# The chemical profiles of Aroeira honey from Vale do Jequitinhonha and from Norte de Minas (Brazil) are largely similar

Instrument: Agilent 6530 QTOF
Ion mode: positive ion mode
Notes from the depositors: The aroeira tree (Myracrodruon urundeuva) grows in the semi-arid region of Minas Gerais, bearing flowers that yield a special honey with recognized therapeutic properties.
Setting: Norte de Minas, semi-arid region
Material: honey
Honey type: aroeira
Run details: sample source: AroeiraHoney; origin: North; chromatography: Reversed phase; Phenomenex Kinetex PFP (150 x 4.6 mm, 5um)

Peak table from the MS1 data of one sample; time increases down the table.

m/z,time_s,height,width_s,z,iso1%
136.076,378,1.7e3,6,-,-
143.071,378,1.5e3,5,-,-
119.049,378,1.0e3,12,-,-
132.081,378,3.0e3,5,-,-
323.123,378,1.3e3,6,-,-
414.269,379,9.6e2,12,-,-
244.942,379,2.2e3,30,-,-
149.057,379,1.5e3,7,-,-
329.171,379,1.3e3,16,-,-
109.944,381,1.2e3,7,-,-
244.944,382,1.8e3,11,-,-
104.010,382,9.7e2,4,-,-
196.131,383,2.2e3,6,-,-
124.961,383,1.4e3,9,-,-
154.975,384,1.1e3,14,-,-
297.239,385,1.1e3,5,-,-
255.270,385,1.0e3,5,-,-
122.968,385,1.8e3,7,-,-
315.157,387,1.7e3,13,-,-
137.965,387,1.0e3,8,-,-
382.151,387,1.3e3,12,-,-
114.093,387,1.2e3,5,-,-
297.243,387,1.1e3,5,-,-
116.933,388,1.1e3,11,-,-
246.111,388,1.0e3,3,-,-
120.046,388,1.0e3,6,-,-
393.295,388,1.1e3,7,-,-
170.997,388,1.1e3,12,-,-
445.798,389,1.3e3,11,-,-
136.074,389,1.3e3,5,-,-
146.061,389,1.2e3,6,-,-
114.128,389,1.2e3,6,-,-
218.114,389,1.1e3,5,-,-
150.113,389,1.1e3,12,-,-
652.246,390,2.6e3,8,1,42
297.240,390,1.2e3,7,-,-
134.097,390,1.2e3,5,-,-
393.300,390,1.1e3,6,-,-
234.148,391,1.3e3,13,-,-
414.273,391,1.0e3,10,-,-
166.956,391,9.8e2,5,-,-
310.081,391,1.3e3,6,-,-
404.070,391,1.0e3,7,-,-
192.103,391,9.9e2,7,-,-
218.082,392,1.6e3,3,-,-
152.982,392,1.6e3,13,-,-
331.146,392,1.2e3,17,-,-
208.097,392,4.1e3,13,-,-
464.064,392,2.7e3,13,-,-
127.039,392,2.6e3,14,-,-
276.055,392,2.0e3,10,-,-
162.130,392,1.5e3,11,-,-
331.148,392,1.2e3,7,-,-
144.081,393,2.0e3,11,-,-
402.064,393,1.9e3,7,-,-
194.119,393,1.7e3,34,-,-
274.108,393,1.4e3,12,-,-
220.099,393,1.1e3,6,-,-
388.078,393,1.0e3,10,-,-
137.963,393,1.0e3,5,-,-
145.050,393,1.0e3,8,-,-
412.092,393,1.4e3,8,-,-
250.104,393,1.1e3,6,-,-
178.123,394,1.7e3,16,-,-
143.059,394,1.4e3,10,-,-
150.091,394,1.4e3,8,-,-
204.102,394,1.4e3,6,-,-
293.175,394,1.2e3,10,-,-
209.103,394,1.2e3,6,-,-
202.144,394,1.1e3,5,-,-
715.196,394,1.1e3,5,-,-
303.139,394,1.0e3,4,-,-
313.137,394,3.8e3,11,-,-
709.192,394,1.4e3,9,1,51
280.123,394,1.1e3,4,-,-
312.233,394,1.0e3,4,-,-
282.182,394,9.9e2,7,-,-
232.097,394,9.8e2,11,-,-
162.091,395,3.2e3,17,-,-
699.232,395,2.2e3,9,1,47
109.029,395,1.3e3,7,-,-
268.120,395,1.3e3,7,-,-
222.113,395,1.3e3,6,-,-
236.092,395,1.1e3,4,-,-
202.086,395,9.7e2,7,-,-
228.103,395,9.6e2,16,-,-
283.137,395,3.2e3,14,-,-
418.036,395,1.8e3,8,-,-
382.059,395,1.6e3,11,-,-
207.032,395,1.2e3,7,-,-
112.041,395,1.0e3,18,-,-
190.086,395,1.0e3,11,-,-
104.106,395,9.9e2,8,-,-
501.159,396,1.4e3,8,-,-
292.025,396,1.1e3,9,-,-
294.124,396,2.0e3,10,-,-
264.055,396,1.7e3,14,-,-
314.099,396,1.1e3,7,-,-
196.133,396,1.1e3,4,-,-
693.218,397,3.6e3,9,1,33
368.095,397,1.9e3,7,-,-
387.164,397,1.5e3,5,-,-
405.172,397,1.4e3,10,1,36
855.272,397,1.2e3,6,-,-
546.138,397,1.0e3,7,-,-
205.037,397,1.0e3,6,-,-
626.118,397,1.0e3,7,-,-
715.205,397,9.9e2,7,-,-
332.111,397,3.8e3,7,-,-
255.982,397,2.9e3,5,-,-
701.212,397,2.2e3,4,1,42
317.984,397,1.8e3,5,-,-
515.187,397,1.7e3,6,-,-
553.147,397,1.5e3,5,1,52
331.100,397,1.3e3,4,-,-
101.039,397,1.3e3,8,-,-
499.169,397,1.3e3,4,-,-
279.159,397,1.2e3,16,-,-
544.114,397,1.2e3,6,-,-
517.181,397,1.0e3,6,-,-
167.034,397,9.7e2,15,-,-
518.214,398,3.3e3,4,1,37
385.087,398,3.2e3,4,1,34
302.010,398,3.2e3,7,1,18
367.098,398,3.0e3,12,-,-
236.112,398,2.6e3,5,-,-
391.097,398,2.2e3,5,-,-
542.185,398,1.9e3,3,-,-
539.161,398,1.8e3,4,-,-
407.068,398,1.8e3,4,-,-
467.090,398,1.7e3,6,-,-
391.285,398,1.4e3,16,-,-
120.633,398,1.3e3,4,-,-
731.172,398,1.3e3,11,-,-
578.155,398,1.3e3,2,-,-
234.063,398,1.2e3,4,-,-
547.139,398,1.2e3,3,-,-
734.187,398,1.1e3,4,-,-
421.060,398,1.1e3,5,-,-
310.079,398,1.1e3,2,-,-
353.133,398,2.8e3,5,1,39
556.175,398,1.9e3,3,-,-
373.108,398,1.7e3,7,-,-
117.058,398,1.6e3,8,-,-
549.167,398,1.5e3,4,-,-
257.981,398,1.5e3,7,-,-
572.142,398,1.4e3,3,1,40
333.109,398,1.3e3,8,-,-
451.112,398,1.2e3,5,-,-
230.078,398,1.2e3,7,-,-
453.105,398,9.8e2,3,-,-
250.040,399,2.1e3,6,-,-
244.097,399,1.5e3,13,-,-
133.084,399,1.4e3,11,-,-
375.125,399,1.3e3,4,-,-
323.992,399,1.1e3,5,-,-
528.145,399,3.0e3,8,-,-
133.055,399,1.1e3,5,-,-
211.054,399,1.0e3,3,-,-
339.108,400,1.8e3,9,-,-
514.177,400,1.7e3,5,-,-
474.191,400,1.6e3,7,-,-
405.176,400,1.5e3,5,-,-
365.106,400,3.7e3,9,-,-
339.105,400,1.6e3,8,-,-
156.079,400,1.2e3,5,-,-
392.097,401,9.5e2,6,-,-
120.905,401,1.1e3,3,-,-
134.893,401,1.0e3,4,-,-
274.112,401,9.9e2,4,-,-
320.124,402,3.3e3,4,-,-
321.144,402,2.1e3,6,-,-
276.057,402,1.7e3,3,-,-
454.173,402,1.0e3,8,-,-
152.981,403,1.6e3,29,-,-
193.932,404,1.3e3,5,-,-
393.295,404,1.2e3,7,-,-
202.108,404,2.5e3,3,-,-
144.066,404,1.1e3,4,-,-
184.098,405,1.8e3,4,-,-
144.082,405,1.2e3,6,-,-
170.995,405,1.0e3,8,-,-
154.977,405,1.0e3,12,-,-
312.234,405,9.6e2,10,-,-
315.156,406,1.3e3,6,-,-
143.064,406,9.8e2,12,-,-
390.181,406,1.4e3,4,-,-
162.131,406,1.2e3,12,-,-
295.167,406,1.2e3,4,-,-
233.137,406,1.0e3,15,-,-
178.124,406,9.6e2,11,-,-
382.149,407,1.7e3,10,-,-
134.895,407,1.2e3,6,-,-
338.345,407,1.0e3,4,-,-
207.032,407,1.0e3,13,-,-
446.203,407,3.4e3,5,1,39
283.124,407,2.0e3,3,-,-
186.149,408,2.9e3,6,1,17
231.082,408,1.3e3,4,-,-
141.959,408,1.3e3,16,-,-
